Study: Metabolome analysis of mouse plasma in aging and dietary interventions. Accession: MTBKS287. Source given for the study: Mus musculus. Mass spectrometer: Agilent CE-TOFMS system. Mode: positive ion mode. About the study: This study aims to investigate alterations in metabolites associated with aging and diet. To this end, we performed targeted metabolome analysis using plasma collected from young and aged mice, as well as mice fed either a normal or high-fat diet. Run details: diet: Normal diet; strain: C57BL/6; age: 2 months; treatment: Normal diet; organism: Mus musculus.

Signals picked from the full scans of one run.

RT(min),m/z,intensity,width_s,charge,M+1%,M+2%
6.11,101.009,2.3e3,7,-,-,-
6.12,413.323,3.5e3,15,-,-,-
6.12,107.072,3.5e3,9,-,-,-
6.12,197.229,2.3e3,16,-,-,-
6.13,66.629,4.5e3,6,-,-,-
6.14,66.305,6.7e3,4,-,-,-
6.14,355.281,6.0e3,7,-,-,-
6.14,67.162,3.4e3,8,-,-,-
6.15,116.986,4.2e3,9,-,-,-
6.15,64.942,2.3e3,6,-,-,-
6.17,66.408,5.5e3,6,-,-,-
6.17,66.460,5.4e3,5,-,-,-
6.17,182.038,2.9e3,8,-,-,-
6.18,66.681,4.2e3,6,-,-,-
6.18,66.935,3.4e3,7,-,-,-
6.19,66.028,8.2e3,5,-,-,-
6.19,93.091,4.9e3,18,-,-,-
6.19,66.643,4.3e3,5,-,-,-
6.19,116.996,3.5e3,3,-,-,-
6.19,66.907,3.2e3,7,-,-,-
6.19,67.238,2.8e3,11,-,-,-
6.20,68.023,3.9e3,9,-,-,-
6.21,97.171,5.4e3,63,-,-,-
6.23,56.974,1.2e4,5,-,-,-
6.23,206.890,1.1e4,3,-,-,-
6.23,290.851,9.7e3,2,-,-,-
6.23,441.189,9.7e3,7,1,25,-
6.23,327.229,7.8e3,7,-,-,-
6.23,371.255,7.3e3,7,-,-,-
6.23,341.246,5.6e3,4,-,-,-
6.23,79.990,4.5e3,5,-,-,-
6.23,269.191,3.9e3,7,-,-,-
6.23,239.071,2.3e3,5,-,-,-
6.23,473.330,2.3e3,7,-,-,-
6.24,659.992,1.1e4,6,1,19,-
6.24,124.923,5.5e3,4,-,-,-
6.24,385.279,4.4e3,13,-,-,-
6.24,326.215,4.2e3,5,-,-,-
6.24,313.217,3.7e3,9,-,-,-
6.25,503.338,3.7e3,7,-,-,-
6.25,429.304,3.6e3,7,-,-,-
6.27,175.055,4.8e3,5,-,-,-
6.27,132.992,3.2e3,7,-,-,-
6.27,403.244,2.9e3,3,-,-,-
6.28,175.060,4.4e3,8,-,-,-
6.28,97.211,2.2e3,4,-,-,-
6.30,66.625,4.3e3,7,-,-,-
6.31,116.991,3.4e3,7,-,-,-
6.34,65.991,8.6e3,5,-,-,-
6.34,66.945,3.0e3,5,-,-,-
6.35,162.990,3.1e3,11,-,-,-
6.35,83.149,2.7e3,18,-,-,-
6.35,87.080,2.6e3,31,-,-,-
6.37,66.789,3.9e3,9,-,-,-
6.38,65.827,1.2e4,5,-,-,-
6.39,66.728,3.9e3,10,-,-,-
6.39,66.907,3.4e3,10,-,-,-
6.40,93.054,5.1e3,4,-,-,-
6.41,68.016,3.8e3,17,-,-,-
6.41,182.033,3.1e3,9,-,-,-
6.43,66.371,6.0e3,8,-,-,-
6.43,116.996,5.1e3,9,-,-,-
6.43,162.995,3.9e3,18,-,-,-
6.43,165.014,2.6e3,13,-,-,-
6.43,164.984,2.5e3,13,-,-,-
6.45,93.050,4.4e3,5,-,-,-
6.47,66.474,5.4e3,5,-,-,-
6.47,297.238,2.3e3,5,-,-,-
6.49,129.033,1.0e4,22,-,-,-
6.49,65.944,9.5e3,5,-,-,-
6.49,425.219,5.7e3,15,1,23,-
6.49,311.260,3.9e3,15,-,-,-
6.49,66.955,3.2e3,5,-,-,-
6.50,55.037,1.0e4,37,-,-,-
6.50,67.294,2.9e3,5,-,-,-
6.52,385.290,2.5e3,31,1,32,-
6.53,93.090,5.0e3,21,-,-,-
6.53,165.007,2.7e3,5,-,-,-
6.55,66.578,4.9e3,11,-,-,-
6.55,182.038,3.1e3,26,-,-,-
6.57,659.983,2.5e3,7,-,-,-
6.58,66.394,6.0e3,6,-,-,-
6.58,487.358,2.7e3,21,-,-,-
6.58,297.238,2.6e3,6,-,-,-
6.59,173.057,3.5e3,4,-,-,-
6.60,182.033,2.9e3,7,-,-,-
6.61,66.296,6.7e3,8,-,-,-
6.61,425.212,5.8e3,11,1,22,-
6.61,311.254,4.2e3,20,-,-,-
6.61,107.069,3.6e3,24,-,-,-
6.62,67.209,2.9e3,8,-,-,-
6.62,297.245,2.4e3,5,-,-,-
6.63,66.375,6.2e3,5,-,-,-
6.68,489.317,4.7e3,4,1,33,-
6.68,375.361,2.4e3,6,1,30,-
6.69,70.065,1.0e4,4,-,-,-
6.69,419.383,2.7e3,5,-,-,-
6.70,66.917,3.4e3,8,-,-,-
6.74,66.230,7.9e3,7,-,-,-
6.75,64.018,2.6e3,41,-,-,-
6.77,116.996,4.7e3,9,-,-,-
6.77,68.020,4.3e3,13,-,-,-
6.78,203.078,2.8e3,93,-,-,-
6.79,162.995,3.1e3,5,-,-,-
6.80,55.037,9.9e3,12,-,-,-
6.80,107.072,3.7e3,7,-,-,-
6.80,297.238,2.2e3,3,-,-,-
6.81,487.366,2.9e3,5,-,-,-
6.82,162.990,3.5e3,10,-,-,-
6.85,66.479,5.2e3,4,-,-,-
6.85,68.015,4.0e3,5,-,-,-
6.85,197.229,2.3e3,65,-,-,-
6.87,67.266,2.7e3,6,-,-,-
6.87,51.106,2.4e3,69,-,-,-
6.88,68.075,2.7e3,13,-,-,-
6.92,67.238,2.7e3,5,-,-,-
6.93,165.063,7.2e3,96,-,-,-
6.93,152.047,3.1e3,60,-,-,-
6.93,101.009,2.5e3,10,-,-,-
6.97,68.017,3.9e3,10,-,-,-
6.97,162.995,3.5e3,34,-,-,-
6.97,165.007,2.5e3,5,-,-,-
7.00,67.427,2.3e3,7,-,-,-
7.01,67.025,3.0e3,4,-,-,-
7.02,93.092,4.9e3,20,-,-,-
7.02,125.043,2.3e3,7,-,-,-
7.04,59.050,2.5e3,91,-,-,-
7.05,65.818,1.2e4,5,-,-,-
7.07,165.014,2.8e3,19,-,-,-
7.08,65.906,1.0e4,5,-,-,-
7.08,66.625,4.4e3,11,-,-,-
7.08,164.984,2.8e3,19,-,-,-
7.08,83.149,2.6e3,31,-,-,-
7.09,67.408,2.3e3,8,-,-,-
7.10,55.037,1.0e4,51,-,-,-
7.10,116.996,5.1e3,31,-,-,-
7.12,66.282,7.0e3,8,-,-,-
7.12,251.073,2.8e3,71,-,-,-
7.12,101.009,2.4e3,11,-,-,-
7.14,66.596,4.7e3,5,-,-,-
7.15,68.023,4.0e3,13,-,-,-
7.17,66.917,3.3e3,3,-,-,-
7.17,67.295,2.6e3,7,-,-,-
7.18,66.526,5.0e3,8,-,-,-
7.20,443.334,4.5e3,76,-,-,-
7.21,311.254,4.7e3,37,-,-,-
7.21,66.983,3.2e3,5,-,-,-
7.22,182.038,2.6e3,15,-,-,-
7.23,93.054,5.2e3,20,-,-,-
7.23,67.025,3.2e3,3,-,-,-
7.24,93.090,4.9e3,15,-,-,-
7.24,68.019,3.8e3,7,-,-,-
7.27,129.029,1.0e4,5,-,-,-
7.27,288.254,6.1e3,94,-,-,-
7.27,66.945,3.3e3,8,-,-,-
7.28,66.160,1.3e4,13,-,-,-
7.28,65.949,9.2e3,5,-,-,-
7.28,64.784,2.3e3,5,-,-,-
7.29,93.050,4.4e3,10,-,-,-
7.29,297.245,2.4e3,7,-,-,-
7.30,487.358,2.8e3,41,-,-,-
7.30,165.014,2.5e3,6,-,-,-
7.30,164.984,2.4e3,6,-,-,-
7.31,97.171,8.1e3,64,-,-,-
7.31,87.087,4.3e3,39,-,-,-
7.31,116.986,4.2e3,15,-,-,-
7.31,311.260,4.0e3,10,-,-,-
7.31,66.780,3.9e3,6,-,-,-
7.32,135.028,3.6e3,73,-,-,-
7.32,152.047,3.5e3,32,-,-,-
7.32,97.212,3.3e3,5,-,-,-
7.32,137.032,2.5e3,94,-,-,-
7.32,183.215,2.4e3,7,-,-,-
7.33,65.822,1.2e4,5,-,-,-
7.33,66.019,8.8e3,7,-,-,-
7.33,385.291,2.3e3,5,-,-,-
7.34,117.008,2.6e3,7,-,-,-
7.38,622.028,1.3e4,94,-,-,-
7.40,341.265,3.4e3,92,-,-,-
7.40,158.089,3.0e3,91,-,-,-
7.42,101.012,2.6e3,11,-,-,-
7.42,64.942,2.3e3,7,-,-,-
7.43,311.254,4.5e3,7,-,-,-
7.43,66.648,4.4e3,5,-,-,-
7.43,162.990,3.7e3,4,-,-,-
7.44,64.021,2.4e3,14,-,-,-
7.45,66.992,3.0e3,5,-,-,-
7.47,403.235,6.0e3,93,-,-,-
7.47,297.238,2.5e3,11,-,-,-
7.49,385.291,2.6e3,5,-,-,-
7.51,425.219,6.5e3,67,-,-,-
7.52,68.021,4.2e3,26,-,-,-
7.52,162.995,3.5e3,19,-,-,-
7.54,67.370,2.5e3,14,-,-,-
7.55,66.785,3.7e3,6,-,-,-
7.55,66.945,3.3e3,7,-,-,-
7.57,97.211,2.4e3,13,-,-,-
7.58,97.170,3.7e3,7,-,-,-
7.58,83.149,2.6e3,3,-,-,-
7.59,487.365,3.0e3,14,-,-,-
